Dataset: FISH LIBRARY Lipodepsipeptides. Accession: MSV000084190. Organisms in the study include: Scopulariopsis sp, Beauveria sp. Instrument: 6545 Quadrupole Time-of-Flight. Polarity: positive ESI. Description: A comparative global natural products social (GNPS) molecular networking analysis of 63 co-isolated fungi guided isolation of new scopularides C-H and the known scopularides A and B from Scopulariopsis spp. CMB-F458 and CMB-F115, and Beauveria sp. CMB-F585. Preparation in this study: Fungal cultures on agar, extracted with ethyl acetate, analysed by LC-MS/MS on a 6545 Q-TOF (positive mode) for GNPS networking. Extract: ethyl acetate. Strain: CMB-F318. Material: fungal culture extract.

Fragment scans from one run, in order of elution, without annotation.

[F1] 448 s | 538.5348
73.062 7
90.979 11
124.036 4
135.119 5
142.969 4
198.968 4
203.160 7
204.187 8
228.176 5
367.332 11
372.359 5
454.446 6
455.429 3
538.531 100

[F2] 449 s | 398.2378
67.015 10
129.988 12
141.040 2
202.159 9
202.224 1
308.107 9
382.345 1
385.218 1
396.062 1
398.242 100

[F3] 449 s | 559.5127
107.086 5
111.036 4
118.974 6
162.995 6
172.944 4
232.999 3
281.297 9
282.283 7
349.196 7
457.270 7
515.325 17
516.318 7
517.327 5
559.518 100

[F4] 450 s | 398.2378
73.026 3
90.978 4
91.053 4
134.092 5
231.107 4
329.094 5
398.239 100

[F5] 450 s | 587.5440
73.027 9
176.139 5
195.897 4
196.105 3
214.967 6
254.196 1
318.214 7
323.255 3
473.310 4
571.508 5
587.548 100

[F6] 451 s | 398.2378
67.011 10
73.029 17
90.977 3
199.782 2
313.194 4
382.201 12
398.240 100

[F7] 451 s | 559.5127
81.072 8
122.067 8
198.085 4
212.958 3
457.305 4
469.310 3
515.316 9
515.337 9
516.315 19
532.590 3
544.482 3
556.537 4
557.410 3
559.511 100

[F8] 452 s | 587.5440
129.981 11
296.228 6
418.343 5
554.346 1
555.486 2
559.069 2
585.360 1
587.545 100

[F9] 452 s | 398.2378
90.979 4
129.991 15
231.207 4
257.066 4
273.035 3
327.119 3
341.177 9
398.244 100

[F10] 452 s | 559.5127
57.035 6
291.200 17
335.929 7
412.742 8
457.275 6
458.302 8
473.270 3
513.311 4
513.367 7
515.311 44
516.310 10
517.316 5
541.554 5
559.512 100

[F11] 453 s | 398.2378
119.087 9
230.185 2
340.157 9
340.309 4
349.143 8
355.228 8
398.243 100

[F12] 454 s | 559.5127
59.052 3
110.034 2
125.027 6
225.107 3
306.218 8
313.195 6
321.250 2
513.118 2
515.314 21
518.032 2
526.812 2
532.318 3
537.374 7
559.509 100

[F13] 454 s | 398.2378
58.037 10
73.027 26
85.995 3
111.043 26
116.051 26
299.169 6
326.084 7
384.223 2
398.237 100

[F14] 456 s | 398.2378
73.031 10
85.997 7
159.906 2
216.177 17
321.804 10
353.225 5
382.199 6
398.240 100

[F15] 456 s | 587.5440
89.059 5
465.192 3
486.284 1
487.331 4
505.234 4
515.319 3
560.094 9
565.375 2
584.102 1
587.544 100

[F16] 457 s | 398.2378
55.018 18
91.050 9
235.818 15
355.314 2
357.397 4
382.208 2
398.241 100

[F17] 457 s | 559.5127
139.072 5
180.094 4
206.105 2
211.131 2
213.150 7
247.075 5
293.206 10
457.273 6
502.436 3
515.317 9
516.324 14
518.464 1
544.488 2
559.515 100

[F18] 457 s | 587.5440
363.166 1
566.371 7
571.517 3
587.546 100

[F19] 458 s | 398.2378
73.026 13
90.978 5
91.052 6
208.115 4
353.225 10
383.209 5
398.238 100

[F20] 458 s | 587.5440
57.037 3
282.218 4
299.023 14
299.108 1
310.338 4
520.262 2
536.875 3
544.861 1
545.233 2
559.061 3
587.544 100

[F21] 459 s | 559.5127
162.995 6
223.125 9
226.119 10
279.245 5
281.210 11
282.282 9
399.236 6
415.236 15
457.290 5
469.306 6
515.314 56
515.354 8
516.315 12
559.515 100

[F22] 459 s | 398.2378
73.028 9
224.071 7
261.230 4
281.159 12
295.196 2
296.195 4
345.137 7
353.226 5
382.209 2
398.240 100

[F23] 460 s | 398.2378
91.051 12
273.195 1
281.261 6
314.194 3
366.820 7
398.240 100

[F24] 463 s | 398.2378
129.989 15
398.243 100

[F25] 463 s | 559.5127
90.979 7
158.962 12
178.083 20
190.138 16
254.157 6
359.041 9
444.441 5
445.254 8
457.275 6
515.311 26
516.311 4
521.501 5
536.373 4
559.516 100

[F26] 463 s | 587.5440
91.055 9
174.078 1
175.141 3
245.989 5
297.231 2
347.323 3
372.149 1
549.334 4
561.078 1
561.486 1
587.546 100

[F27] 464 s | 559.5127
139.076 11
140.079 8
168.127 9
256.124 4
281.296 9
357.246 4
410.913 14
415.184 5
457.279 6
513.369 4
515.313 16
516.312 4
555.943 3
559.514 100

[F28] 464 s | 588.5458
66.005 3
195.998 4
216.179 6
240.171 7
481.913 5
543.249 2
543.346 2
544.354 3
552.537 3
588.547 100

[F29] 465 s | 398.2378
57.032 7
85.999 11
202.166 9
314.178 8
382.216 5
383.215 1
398.242 100

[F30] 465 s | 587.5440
57.032 3
107.966 2
129.985 3
309.249 5
331.016 2
338.279 2
340.801 3
350.282 5
402.162 7
545.278 8
559.072 6
560.095 2
587.548 100

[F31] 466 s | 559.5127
89.058 6
183.059 11
293.204 11
298.159 3
399.227 5
457.274 11
458.282 6
505.767 3
513.331 16
515.315 11
515.336 6
530.440 4
556.539 5
559.521 100

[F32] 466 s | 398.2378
91.052 22
129.985 17
237.084 7
237.139 1
271.102 3
398.242 100

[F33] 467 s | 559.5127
57.032 13
86.094 10
87.089 5
88.020 6
90.979 12
141.087 4
167.064 4
183.052 14
221.160 4
490.433 4
515.317 29
516.329 22
517.303 6
559.515 100

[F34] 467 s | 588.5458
64.976 17
85.101 6
139.073 8
290.065 7
310.149 17
355.184 6
357.200 6
497.503 3
509.410 2
536.349 7
543.475 2
567.385 3
588.547 100

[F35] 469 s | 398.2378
73.026 11
94.064 6
181.108 2
253.138 10
296.290 6
382.205 4
383.213 19
398.241 100

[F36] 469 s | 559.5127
86.002 3
121.101 6
299.148 3
311.193 4
413.263 5
446.365 5
457.274 3
473.280 2
515.320 6
516.323 5
532.145 2
534.221 2
545.484 2
559.515 100

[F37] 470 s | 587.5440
59.046 6
126.974 2
138.061 5
196.983 4
232.970 4
299.206 5
299.223 3
339.283 5
357.229 4
545.356 3
565.381 12
566.369 16
585.896 2
587.550 100

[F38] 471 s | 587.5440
81.073 4
87.041 4
90.976 9
107.964 12
295.226 7
405.096 4
544.343 4
559.095 5
585.276 2
585.330 3
587.548 100

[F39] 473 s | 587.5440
59.053 8
108.965 6
155.042 10
233.019 5
239.159 5
271.147 7
358.777 3
488.416 7
501.429 3
543.355 11
545.309 5
557.600 2
584.155 5
587.548 100

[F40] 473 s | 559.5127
85.998 1
122.070 6
138.994 5
266.187 3
296.242 3
322.348 5
457.282 9
515.315 21
515.345 11
516.327 4
557.241 2
559.517 100

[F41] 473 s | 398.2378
67.053 12
93.067 7
129.985 8
172.048 4
178.002 4
295.177 3
296.194 5
313.177 4
383.203 2
398.241 100

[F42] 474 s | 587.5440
81.029 7
90.976 6
107.963 7
119.046 5
131.067 5
140.041 8
218.188 8
328.893 2
386.219 2
415.176 3
525.341 1
545.258 3
559.071 6
587.547 100

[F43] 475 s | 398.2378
129.990 6
174.009 14
341.249 9
398.241 100

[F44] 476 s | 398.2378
67.016 6
90.977 3
171.109 7
192.936 4
313.182 6
320.142 3
353.229 11
382.204 6
398.238 100

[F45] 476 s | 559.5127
71.083 5
85.102 8
110.032 11
227.124 2
255.159 7
291.151 3
299.159 3
399.229 7
457.282 4
473.265 3
476.158 2
515.310 14
515.582 2
559.516 100

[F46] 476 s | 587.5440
81.031 16
95.084 1
183.113 2
214.958 3
280.202 4
335.213 2
543.371 5
587.544 100

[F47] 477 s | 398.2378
85.996 9
89.061 16
91.051 5
203.139 17
238.816 6
340.218 13
398.238 100

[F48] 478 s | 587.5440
81.042 7
82.044 5
163.000 3
193.124 3
281.295 3
315.150 1
347.368 3
420.371 2
464.296 1
507.839 6
559.096 4
587.543 100

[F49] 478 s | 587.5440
121.099 7
129.985 9
152.114 4
153.050 3
214.962 6
238.146 2
254.197 2
273.133 4
515.323 6
537.355 6
565.375 5
567.885 6
576.073 1
587.551 100

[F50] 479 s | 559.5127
64.975 5
74.035 4
109.104 14
129.988 6
158.096 5
253.134 15
282.276 6
298.030 3
513.376 4
515.323 6
515.346 9
516.327 4
557.429 2
559.517 100

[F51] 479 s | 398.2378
202.151 11
237.154 8
382.211 10
398.243 100

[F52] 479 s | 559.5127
380.325 6
457.292 3
458.268 8
515.320 16
516.333 6
556.008 3
559.513 100
